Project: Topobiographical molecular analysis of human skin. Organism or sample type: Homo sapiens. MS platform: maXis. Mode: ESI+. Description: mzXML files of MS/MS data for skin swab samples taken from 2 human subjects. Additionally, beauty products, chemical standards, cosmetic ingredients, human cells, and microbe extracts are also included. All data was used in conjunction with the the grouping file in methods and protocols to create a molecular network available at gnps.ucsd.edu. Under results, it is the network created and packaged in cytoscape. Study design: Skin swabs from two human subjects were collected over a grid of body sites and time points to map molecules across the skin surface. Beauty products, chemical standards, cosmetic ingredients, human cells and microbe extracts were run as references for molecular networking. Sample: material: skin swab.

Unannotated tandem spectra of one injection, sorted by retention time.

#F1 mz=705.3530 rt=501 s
strong (>30%): 365.133
medium (5-30%): 703.398 604.444 586.441 585.435 549.395 366.139 239.081 163.074
weak (<5%): 668.405 605.440 602.427 423.357 405.299 184.073

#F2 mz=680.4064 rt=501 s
strong (>30%): 366.136 365.135 337.102 177.089
medium (5-30%): 604.458 603.445 601.373 598.488 541.369 505.235 377.194 367.137 341.267 338.105 191.170 123.043 106.036 105.033

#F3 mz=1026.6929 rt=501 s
strong (>30%): 1024.711 1023.706 1022.784 991.054 687.561 451.319 446.248 413.293 365.128 326.960 292.158 252.189 249.162 192.964 155.085 154.069 131.084 129.064

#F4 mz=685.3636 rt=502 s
strong (>30%): 604.440 603.448 599.428 506.244 487.319 378.198 320.247 269.197 261.114 227.129 183.098 178.096 177.090 105.034
medium (5-30%): 338.108 239.143 173.115 107.968

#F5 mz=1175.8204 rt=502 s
strong (>30%): 599.426 397.381
medium (5-30%): 749.461 603.493 600.429 596.480 594.475 399.381 398.384 363.204 133.097 117.069
weak (<5%): 377.853 354.227 310.159 166.073 144.091 131.083

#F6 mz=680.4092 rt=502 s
strong (>30%): 365.133 337.104
medium (5-30%): 663.405 599.422 598.491 542.373 541.366 377.195 366.140 342.266 341.267 178.094 177.089 105.034
weak (<5%): 603.454 338.108 311.302 123.049

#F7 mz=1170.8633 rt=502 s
strong (>30%): 599.425 594.469 397.381
medium (5-30%): 675.374 600.428 595.469 399.389 398.381 277.281 257.821 243.209 213.131 176.152 175.148 167.086 155.139 134.076 125.131

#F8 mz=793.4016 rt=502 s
strong (>30%): 790.659 693.510 692.505 691.489 674.488 673.485 630.482 594.416 470.879 422.213 365.139 309.127 265.102 262.123 249.227 245.207 217.085 107.009

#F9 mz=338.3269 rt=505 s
strong (>30%): 322.317 321.314 304.298 301.143 254.249 237.216 226.218 223.200 223.164 184.168 177.165 164.147 136.114 135.115 129.102 125.133 111.115 109.097

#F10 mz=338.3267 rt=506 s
strong (>30%): 322.312 321.312 319.298 303.300 279.298 237.228 226.215 222.230 209.184 205.196 203.023 182.932 177.157 149.132 137.130 129.091 125.128 111.113

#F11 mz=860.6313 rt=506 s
strong (>30%): 858.235 857.553 843.631 789.542 605.143 563.313 518.412 517.390 512.436 489.358 489.323 478.338 366.134 365.129 364.938 337.104 290.234 89.055

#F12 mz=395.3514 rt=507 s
strong (>30%): 393.294 275.273 227.179 159.117 157.103 145.100 133.098 131.084 105.068
medium (5-30%): 393.355 337.108 241.196 235.239 199.145 137.127 129.072 117.068 111.117

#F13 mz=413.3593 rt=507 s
strong (>30%): 411.357 396.369 395.366
medium (5-30%): 411.314 397.371 353.311 301.137 298.256 245.223 213.160 177.128 159.115 145.102 143.091 131.086 121.099 109.098 105.068

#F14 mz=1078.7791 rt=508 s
strong (>30%): 1061.789 647.353 634.468 583.777 512.405 511.245 413.265 391.174 348.281 331.187 295.030 294.180 253.153 245.154 207.111 207.034 173.148 129.053

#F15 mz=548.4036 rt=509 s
strong (>30%): 540.411 539.911
medium (5-30%): 543.380 542.888 542.385 540.910 533.457 463.359 356.780 337.102 327.765 307.166 272.206 249.211 231.190 176.141 173.150 99.079

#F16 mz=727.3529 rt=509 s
strong (>30%): 337.103
medium (5-30%): 471.211 413.254 411.275 383.096 381.111 365.135 338.105 301.215 291.238 275.150 271.184 262.113 258.179 247.169 205.121 141.109 121.061

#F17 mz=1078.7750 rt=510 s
strong (>30%): 1062.800 1061.834 405.310 365.133 347.273 289.233 231.193 173.153 117.087 115.109 91.050
medium (5-30%): 1076.681 545.929 489.341 290.106 275.134 233.120 116.114

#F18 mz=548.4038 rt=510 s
strong (>30%): 542.392 540.412 539.912 173.152 115.109
medium (5-30%): 543.386 542.887 365.130 337.098 298.739 295.222 277.223 269.712 243.173 233.173 231.194 175.131 117.090

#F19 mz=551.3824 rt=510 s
strong (>30%): 549.431 548.926 548.427 542.891 542.385 540.919 540.414 539.911 295.226 277.213 272.196 269.715 241.198 214.155 173.153
medium (5-30%): 159.135 117.091 115.106

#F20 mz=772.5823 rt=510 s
strong (>30%): 770.664 756.588 755.585 739.600 736.467 612.758 597.407 411.195 365.137 353.221 351.181 337.101 333.169 309.208 261.123 216.921 209.127 111.120

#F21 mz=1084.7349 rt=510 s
strong (>30%): 1081.826 1080.824 1079.828 1079.812 365.136 173.157
medium (5-30%): 1082.833 770.508 760.563 670.440 407.185 395.369 361.308 313.259 262.098 200.152 167.081 128.061

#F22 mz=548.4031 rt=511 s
strong (>30%): 540.413 539.912 173.152
medium (5-30%): 543.397 542.891 542.386 540.913 359.263 298.741 289.234 272.197 269.720 233.171 231.193 214.152 174.156 117.088 115.111

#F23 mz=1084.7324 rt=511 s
strong (>30%): 1081.823 1080.826 1079.823
medium (5-30%): 1082.831 576.819 561.376 519.365 442.339 365.138 331.003 290.245 271.204 261.104 233.174 231.214 196.120 195.113 120.090

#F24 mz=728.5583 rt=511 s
strong (>30%): 712.553 711.558 341.342 337.107 177.112
medium (5-30%): 706.664 561.461 494.385 484.375 473.416 453.231 365.135 360.161 341.201 338.111 265.155 159.120 135.115

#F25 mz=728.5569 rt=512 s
strong (>30%): 711.557 338.103 337.102
medium (5-30%): 712.557 704.424 691.475 483.358 427.228 419.322 413.263 341.344 335.175 249.111 177.113 149.054 145.117 135.112 133.091

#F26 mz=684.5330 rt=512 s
strong (>30%): 681.570 669.516 668.541 667.533 519.409 427.343 415.248 366.142 341.340 337.092 293.094 265.165 177.113 133.084 96.053
medium (5-30%): 221.138 203.006 161.109

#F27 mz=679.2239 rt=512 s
strong (>30%): 365.133 337.102
medium (5-30%): 667.542 367.134 366.136 338.104 296.264
weak (<5%): 677.555 362.242 343.164 336.768 267.152 163.079

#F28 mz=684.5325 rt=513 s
strong (>30%): 668.540 667.530 365.130
medium (5-30%): 681.554 669.536 623.503 415.250 393.233 367.142 366.138 341.340 339.107 337.103 234.995 221.130 177.109 143.107 133.083

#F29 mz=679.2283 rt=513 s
strong (>30%): 365.134 337.103
medium (5-30%): 676.614 591.489 413.257 367.143 366.134 338.105 117.095
weak (<5%): 443.309 410.215 378.216 366.742 364.114 339.114 177.095 109.970

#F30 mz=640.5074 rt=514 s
strong (>30%): 638.541 624.511 623.509 337.101
medium (5-30%): 581.348 438.375 424.365 365.130 353.303 325.195 266.178 206.191 205.107 177.110 158.962 135.089 116.118 105.032

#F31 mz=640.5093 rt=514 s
strong (>30%): 624.513 623.508
medium (5-30%): 637.529 637.432 625.511 491.432 371.227 365.136 341.332 338.116 337.104 295.262 221.137 205.096 193.117 177.119 177.101 133.084

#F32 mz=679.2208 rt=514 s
strong (>30%): 365.134 337.103
medium (5-30%): 677.613 677.551 367.141 366.138 338.102
weak (<5%): 251.161 245.136

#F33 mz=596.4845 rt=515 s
strong (>30%): 580.483 579.481 327.201
medium (5-30%): 581.493 385.367 365.151 341.341 337.104 327.277 311.260 309.282 265.163 222.141 221.133 195.121 177.110 133.085 121.102

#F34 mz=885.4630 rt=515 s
strong (>30%): 881.681 822.574 799.552 631.538 599.289 487.342 365.137 345.127 337.109 259.148 217.165 201.110 177.097 171.115 165.091 142.091 133.084 105.034

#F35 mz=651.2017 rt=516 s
strong (>30%): 337.103
medium (5-30%): 649.485 602.735 397.372 396.240 383.829 365.137 345.234 339.109 338.106 270.095 261.108 245.136 233.228 215.177 177.056 119.081 111.070

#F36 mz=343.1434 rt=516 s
strong (>30%): 163.074
medium (5-30%): 341.366 328.084 327.080 225.180 223.091 164.079 158.091 106.038 105.033

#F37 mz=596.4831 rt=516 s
strong (>30%): 579.479
medium (5-30%): 594.481 580.483 563.509 476.839 388.247 385.365 327.204 297.210 253.294 222.140 195.129 177.111 173.149 151.093 134.081 133.085 124.119

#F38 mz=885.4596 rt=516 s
strong (>30%): 883.523 882.681 882.596 881.734 848.711 617.507 548.432 545.231 543.422 495.425 487.373 366.134 365.119 341.278 255.166 206.083 177.089 124.048

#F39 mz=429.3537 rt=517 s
strong (>30%): 427.303 413.383 411.361 331.303 295.150 211.157 195.116 173.097 171.120 161.131 147.112 145.100 143.088 132.093 117.074 109.098 107.083 95.083

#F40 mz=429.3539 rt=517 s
strong (>30%): 427.345 427.296 412.749 411.357 395.355 339.305 259.206 213.158 175.952 175.109 170.099 147.083 145.059 143.090 133.063 120.120 119.082 91.050

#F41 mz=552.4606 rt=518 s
strong (>30%): 536.460 535.456 283.171
medium (5-30%): 537.467 385.362 341.342 299.256 284.188 221.135 195.119 177.112 170.200 158.001 155.184 136.103 133.083 97.102 89.059

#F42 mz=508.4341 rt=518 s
strong (>30%): 492.425 491.426
medium (5-30%): 506.567 493.415 463.377 341.335 241.220 241.152 239.150 227.132 221.132 195.169 177.112 165.132 157.085 151.078 133.084 113.132

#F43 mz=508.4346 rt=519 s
strong (>30%): 492.432 491.428
medium (5-30%): 506.388 490.467 404.375 341.338 267.156 244.103 240.153 239.148 209.116 204.052 191.107 183.209 177.111 171.109 133.085 105.029

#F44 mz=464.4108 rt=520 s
strong (>30%): 447.402
medium (5-30%): 450.413 449.410 448.406 195.122 177.109 155.177 151.095 133.085
weak (<5%): 337.110 183.209 107.068

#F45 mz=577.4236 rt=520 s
strong (>30%): 571.406 569.937 569.432 568.930 365.131 337.103 270.219 261.106
medium (5-30%): 575.426 571.907 369.257 341.263 338.105 328.259 301.222 269.716 231.191 117.088

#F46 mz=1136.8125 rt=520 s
strong (>30%): 1120.837 898.906 691.466 452.836 391.244 365.147 365.122 337.099 293.233 253.267 231.195 231.137 212.122 173.146 155.092 144.923 119.085 105.064

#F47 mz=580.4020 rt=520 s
strong (>30%): 578.451 577.945 577.442 569.433 568.928
medium (5-30%): 578.536 578.412 572.406 571.906 571.410 570.434 569.936 337.105 293.211 281.201 231.193 173.150 115.108

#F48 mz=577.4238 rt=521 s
strong (>30%): 569.435 568.932
medium (5-30%): 572.407 571.910 571.409 569.936 415.321 365.129 337.104 327.760 298.737 291.215 269.717 231.192 175.130 173.152 117.088 115.110

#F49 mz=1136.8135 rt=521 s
strong (>30%): 972.975 792.623 681.486 643.398 603.438 585.527 345.123 337.108 289.238 264.265 245.129 231.196 177.087 173.155 151.076 143.081 133.086 115.110

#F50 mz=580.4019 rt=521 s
strong (>30%): 578.447 577.947 577.447 571.411 569.935 569.433 568.934 173.151
medium (5-30%): 572.418 571.909 570.443 356.783 261.106 231.191 214.152 175.129 117.089 115.110

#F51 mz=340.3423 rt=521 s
strong (>30%): 338.105 163.074 105.031
medium (5-30%): 322.971 205.119 164.073

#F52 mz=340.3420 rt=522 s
strong (>30%): 338.108 163.075 105.032
medium (5-30%): 313.168 310.899 283.149 234.941 112.084

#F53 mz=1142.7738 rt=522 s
strong (>30%): 1139.861 1138.870 1137.857
medium (5-30%): 1140.889 974.782 800.621 588.784 366.200 366.137 365.124 345.212 343.158 337.101 291.215 273.166 257.139 175.156 104.064

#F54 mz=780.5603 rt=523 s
strong (>30%): 778.550 776.697 366.140 365.134 337.102 173.151
medium (5-30%): 778.661 773.570 772.567 725.342 424.353 407.326 315.233 261.137 255.227 237.220 143.108 115.069

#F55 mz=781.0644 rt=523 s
strong (>30%): 778.693 772.089 477.343 366.144 365.135 337.104 255.226 231.189 117.087 115.113
medium (5-30%): 778.640 777.569 441.215 279.232 269.720 233.165 224.089 117.106

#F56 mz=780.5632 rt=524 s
strong (>30%): 366.137 365.133 255.231
medium (5-30%): 778.678 778.598 778.487 777.642 777.546 776.621 465.369 371.235 347.268 344.160 337.102 297.275 173.153 163.075 117.090

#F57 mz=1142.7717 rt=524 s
strong (>30%): 1139.880 1139.827 1138.864 1137.869 401.305
medium (5-30%): 1122.857 804.529 797.428 713.465 503.315 486.925 424.344 365.134 275.088 175.154 173.157 153.126 116.119

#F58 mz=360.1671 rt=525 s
strong (>30%): 163.074
medium (5-30%): 164.077 105.032

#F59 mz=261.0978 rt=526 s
strong (>30%): 259.090 227.170 191.142 146.098

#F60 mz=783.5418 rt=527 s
strong (>30%): 781.590 781.094 780.593 365.133
medium (5-30%): 779.591 775.056 445.311 427.283 377.297 367.135 366.138 337.101 231.197 173.151 157.124 117.093 115.111 115.077

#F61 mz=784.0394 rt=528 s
strong (>30%): 781.594 781.094 365.132 337.103
medium (5-30%): 782.100 781.683 781.235 780.595 745.615 467.387 366.138 338.110 233.175 231.192 175.134 173.151 117.091 115.111

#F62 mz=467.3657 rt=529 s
strong (>30%): 465.283 465.168 451.366 449.343 430.407 430.221 427.281 405.178 346.150 313.706 301.064 270.239 197.092 192.183 171.133 163.072 147.112 135.119

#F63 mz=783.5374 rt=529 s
strong (>30%): 781.600 781.096 780.591 366.134 365.133 337.104
medium (5-30%): 467.382 441.295 423.329 367.138 338.102 231.198 174.158 173.152 149.062 117.090 115.109 115.073

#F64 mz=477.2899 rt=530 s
strong (>30%): 357.320 337.148 317.201 291.115 283.142 271.138 269.961 258.092 244.236 219.205 177.111 177.092 175.011 172.117 153.005 135.114 113.050 109.104

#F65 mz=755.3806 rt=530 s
strong (>30%): 337.102
medium (5-30%): 752.617 495.324 383.209 365.135 361.228 338.107 325.215 293.222 283.158 271.075 261.113 253.064 235.056 233.231 215.182 183.125 125.095

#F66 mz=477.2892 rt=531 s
strong (>30%): 475.401 441.365 423.358 395.855 355.163 337.151 243.107 196.995 193.135 179.189 176.018 175.011 149.126 143.106
medium (5-30%): 435.362 365.141 312.225 277.149

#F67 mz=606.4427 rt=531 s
strong (>30%): 598.455 597.957 366.137 365.135 269.716 173.152 117.090
medium (5-30%): 604.429 561.517 411.364 311.235 300.230 299.249 227.201 191.159 185.110 123.077 117.108

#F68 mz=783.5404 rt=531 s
strong (>30%): 781.597 781.094 780.591 365.133
medium (5-30%): 366.137 337.104 175.128 175.013 173.150 117.089 115.110
weak (<5%): 504.372 455.336 429.288 269.719 255.225 241.201 233.172

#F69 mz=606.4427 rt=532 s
strong (>30%): 598.956 598.454 597.952 365.135 175.132 173.152 117.090 115.109
medium (5-30%): 600.435 599.961 423.366 367.139 366.137 269.725 265.142 261.105 233.171 185.115

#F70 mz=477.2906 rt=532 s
strong (>30%): 391.756 338.157 337.149 321.244 318.180 317.135 294.986 283.236 278.150 259.094 177.172 177.090 177.016 159.077 144.113 143.106 121.098 97.071

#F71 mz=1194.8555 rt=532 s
strong (>30%): 1149.063 1024.817 822.545 743.546 718.610 617.467 465.365 442.301 425.951 421.327 348.188 261.107 217.082 191.060 185.103 178.073 173.152 117.093

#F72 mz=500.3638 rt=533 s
strong (>30%): 175.013
medium (5-30%): 456.324 455.325 445.375 381.250 366.129 365.140 337.101 325.198 316.175 315.170 226.952 197.123 177.016 176.018 175.219 159.147 153.091

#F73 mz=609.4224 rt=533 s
strong (>30%): 607.417 606.970 606.467 598.455 597.954
medium (5-30%): 607.467 600.942 600.427 599.457 598.956 425.367 423.361 386.301 298.742 267.155 231.193 173.153 115.111

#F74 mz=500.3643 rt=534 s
strong (>30%): 315.168 175.014
medium (5-30%): 497.289 456.331 455.331 413.274 371.354 342.314 255.225 242.231 226.949 223.144 191.063 176.019 175.077 129.010 122.107 103.070
